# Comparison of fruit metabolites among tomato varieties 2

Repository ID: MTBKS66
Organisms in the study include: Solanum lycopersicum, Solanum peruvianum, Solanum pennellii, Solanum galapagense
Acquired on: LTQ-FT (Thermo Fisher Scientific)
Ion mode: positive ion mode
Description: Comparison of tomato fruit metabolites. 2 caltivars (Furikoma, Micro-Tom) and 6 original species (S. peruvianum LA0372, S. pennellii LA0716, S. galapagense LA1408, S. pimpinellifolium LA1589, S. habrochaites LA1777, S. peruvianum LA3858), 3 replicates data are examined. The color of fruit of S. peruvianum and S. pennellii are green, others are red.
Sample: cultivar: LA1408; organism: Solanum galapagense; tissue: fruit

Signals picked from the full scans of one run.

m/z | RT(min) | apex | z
811.607 | 45.62 | 1.9e4 | -
786.577 | 45.62 | 8.5e3 | -
784.557 | 45.65 | 2.9e4 | -
308.001 | 45.65 | 2.3e4 | -
818.917 | 45.65 | 1.1e4 | -
810.436 | 45.65 | 1.1e4 | -
236.178 | 45.65 | 6.1e3 | -
327.272 | 45.68 | 1.4e4 | -
787.597 | 45.68 | 8.4e3 | -
1392.863 | 45.68 | 5.5e3 | -
590.417 | 45.68 | 5.2e3 | -
784.604 | 45.71 | 2.7e4 | -
811.402 | 45.71 | 7.1e3 | -
785.621 | 45.71 | 6.7e3 | -
1124.609 | 45.71 | 6.2e3 | -
590.428 | 45.74 | 2.7e4 | -
810.382 | 45.74 | 1.2e4 | -
810.938 | 45.74 | 1.1e4 | -
376.023 | 45.74 | 9.1e3 | -
784.519 | 45.74 | 5.6e3 | -
236.184 | 45.77 | 9.4e4 | -
266.233 | 45.77 | 2.1e4 | -
673.482 | 45.77 | 1.4e4 | -
1101.661 | 45.77 | 1.1e4 | -
546.279 | 45.77 | 1.1e4 | -
753.554 | 45.80 | 1.9e4 | -
380.040 | 45.80 | 7.9e3 | -
308.001 | 45.83 | 2.2e4 | -
726.362 | 45.83 | 8.0e3 | -
1118.690 | 45.83 | 7.6e3 | -
546.401 | 45.86 | 3.6e4 | 1
785.573 | 45.86 | 2.8e4 | -
309.998 | 45.86 | 2.4e4 | -
540.604 | 45.86 | 1.7e4 | -
915.608 | 45.86 | 1.2e4 | -
338.342 | 45.86 | 1.1e4 | -
540.622 | 45.86 | 7.6e3 | -
1139.617 | 45.89 | 1.1e4 | -
758.588 | 45.89 | 1.1e4 | -
1495.813 | 45.89 | 1.0e4 | -
610.305 | 45.89 | 5.5e3 | -
784.636 | 45.89 | 5.3e3 | -
835.537 | 45.92 | 8.9e3 | -
379.043 | 45.92 | 7.4e3 | -
379.039 | 45.95 | 9.0e4 | -
546.392 | 45.95 | 8.9e3 | -
611.277 | 45.95 | 5.9e3 | -
591.500 | 45.98 | 1.7e4 | -
784.618 | 45.98 | 1.4e4 | -
572.454 | 45.98 | 1.2e4 | -
811.403 | 45.98 | 1.1e4 | -
425.373 | 46.01 | 1.0e4 | -
502.366 | 46.01 | 6.3e3 | -
468.421 | 46.04 | 1.7e4 | -
426.382 | 46.04 | 1.6e4 | -
1051.668 | 46.04 | 1.5e4 | -
345.283 | 46.04 | 9.8e3 | -
1124.648 | 46.04 | 9.3e3 | -
502.375 | 46.07 | 3.7e4 | 1
932.635 | 46.07 | 1.3e4 | -
810.437 | 46.07 | 1.1e4 | -
311.995 | 46.07 | 9.5e3 | -
460.423 | 46.07 | 8.1e3 | -
609.311 | 46.07 | 6.5e3 | -
443.389 | 46.10 | 8.2e4 | -
541.283 | 46.10 | 3.3e4 | -
266.233 | 46.10 | 2.0e4 | -
818.415 | 46.10 | 1.2e4 | -
609.241 | 46.10 | 9.0e3 | -
376.023 | 46.10 | 5.3e3 | -
787.600 | 46.14 | 1.0e4 | -
758.535 | 46.14 | 9.3e3 | -
425.378 | 46.17 | 7.1e4 | -
474.432 | 46.17 | 1.3e4 | -
835.538 | 46.17 | 8.1e3 | -
308.001 | 46.20 | 2.3e4 | -
484.416 | 46.20 | 1.7e4 | -
811.902 | 46.20 | 4.7e3 | -
458.349 | 46.23 | 3.3e4 | -
444.393 | 46.23 | 2.3e4 | -
460.409 | 46.23 | 1.9e4 | -
327.272 | 46.23 | 1.3e4 | -
810.885 | 46.23 | 9.7e3 | -
785.554 | 46.23 | 9.6e3 | -
597.305 | 46.23 | 9.3e3 | -
235.186 | 46.23 | 8.0e3 | -
443.396 | 46.23 | 6.9e3 | -
541.275 | 46.23 | 5.7e3 | -
236.185 | 46.26 | 7.9e4 | -
443.383 | 46.29 | 1.2e4 | -
380.042 | 46.32 | 1.0e4 | -
414.322 | 46.35 | 2.6e4 | -
273.076 | 46.35 | 1.2e4 | -
428.338 | 46.35 | 9.9e3 | -
540.621 | 46.35 | 9.0e3 | -
249.206 | 46.38 | 1.7e4 | -
445.403 | 46.38 | 9.3e3 | -
469.347 | 46.38 | 7.3e3 | -
378.019 | 46.41 | 7.0e3 | -
425.373 | 46.44 | 7.5e3 | -
